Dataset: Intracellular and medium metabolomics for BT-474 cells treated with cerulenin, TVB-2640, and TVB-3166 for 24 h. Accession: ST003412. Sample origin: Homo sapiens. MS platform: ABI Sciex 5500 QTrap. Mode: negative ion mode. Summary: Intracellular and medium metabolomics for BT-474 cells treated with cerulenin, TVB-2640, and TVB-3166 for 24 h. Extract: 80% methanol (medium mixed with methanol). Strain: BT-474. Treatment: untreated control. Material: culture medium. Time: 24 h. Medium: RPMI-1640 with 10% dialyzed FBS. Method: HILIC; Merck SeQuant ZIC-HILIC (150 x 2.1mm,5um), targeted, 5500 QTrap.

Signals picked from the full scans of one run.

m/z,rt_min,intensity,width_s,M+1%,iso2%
255.230,1.35,5.3e5,21,-,-
253.217,1.37,2.9e4,13,-,-
195.045,1.37,1.6e2,4,-,-
227.202,1.39,1.3e4,12,-,-
93.035,1.39,4.0e3,8,-,-
269.249,1.41,1.8e4,24,-,-
78.960,1.57,2.9e2,4,-,-
78.960,1.69,2.5e2,12,-,-
93.035,1.75,2.3e6,6,-,-
195.045,1.75,1.4e6,6,-,-
78.960,1.99,1.6e2,6,-,-
78.960,2.29,2.5e2,5,-,-
78.960,2.38,1.6e2,3,-,-
78.960,2.38,1.6e2,10,-,-
87.009,2.67,1.7e2,6,-,-
88.052,2.69,1.3e5,8,-,-
78.960,2.70,3.3e2,5,-,-
73.030,2.72,9.6e4,10,-,-
78.960,3.22,2.5e2,4,-,-
71.014,3.23,2.5e5,11,-,-
87.009,3.24,1.5e5,12,-,-
78.960,3.59,3.3e2,5,-,-
78.960,3.82,3.5e2,3,-,-
147.045,3.83,7.2e5,12,-,-
44.998,3.90,1.3e6,120,-,-
87.009,3.90,9.6e2,4,-,-
78.960,3.93,5.9e2,3,-,-
78.960,4.00,2.1e2,5,-,-
78.960,4.04,4.7e2,7,-,-
78.960,4.06,3.6e2,3,-,-
78.960,4.23,5.3e2,3,-,-
87.009,4.23,4.4e2,4,-,-
78.960,4.23,4.3e2,3,-,-
78.960,4.35,2.9e2,4,-,-
78.960,4.49,3.6e2,4,-,-
78.960,4.53,4.1e2,10,-,-
408.011,4.81,2.0e2,13,-,-
78.960,4.82,5.9e2,6,-,-
78.960,4.89,1.0e3,4,-,-
78.960,4.94,1.1e3,3,-,-
78.960,5.11,4.1e2,6,-,-
120.012,5.26,3.4e4,7,-,-
78.960,5.26,7.7e2,3,-,-
78.960,5.33,9.6e2,4,-,-
78.960,5.35,6.7e2,3,-,-
78.960,5.43,8.6e2,7,-,-
78.960,5.72,3.0e2,6,-,-
128.035,5.91,5.4e2,9,-,-
87.009,6.08,4.6e3,38,-,-
78.960,6.13,4.8e2,11,-,-
88.040,6.15,1.5e4,3,-,-
78.960,6.15,5.8e2,3,-,-
115.004,6.17,6.7e2,4,-,-
88.040,6.28,6.9e4,4,-,-
88.040,6.38,2.6e5,10,-,-
88.040,6.40,2.6e5,3,-,-
102.056,6.43,8.2e6,10,-,-
128.035,6.43,2.6e6,9,-,-
79.957,6.50,4.0e4,32,-,-
78.960,6.50,7.7e2,6,-,-
115.004,6.61,6.8e5,4,-,-
88.040,6.64,2.9e6,10,-,-
88.040,6.67,3.8e6,9,-,-
115.004,6.67,1.1e6,7,-,-
71.014,6.67,9.5e4,7,-,-
74.007,6.75,2.2e3,7,-,-
99.009,6.93,9.9e3,10,-,-
73.033,6.96,5.5e4,10,-,-
408.011,7.14,6.1e1,8,-,-
115.004,7.27,1.3e4,4,-,-
120.012,7.31,2.6e6,9,-,-
74.007,7.31,7.7e5,9,-,-
78.960,7.34,2.0e2,7,-,-
115.004,7.57,1.8e5,12,-,-
71.014,7.59,2.2e4,15,-,-
71.014,7.60,6.1e4,13,-,-
173.009,7.69,4.3e3,37,-,-
111.009,7.70,2.6e4,41,-,-
78.960,8.02,1.5e3,12,-,-
78.960,8.30,2.2e3,4,-,-
173.009,8.67,2.9e3,7,-,-
111.009,8.68,2.6e4,5,-,-
78.960,8.81,7.4e2,6,-,-
78.960,9.01,1.1e3,4,-,-
78.960,9.23,5.6e2,8,-,-
173.009,11.67,3.0e3,173,-,-
131.083,12.89,3.4e6,18,-,-
156.078,12.89,2.2e5,18,-,-
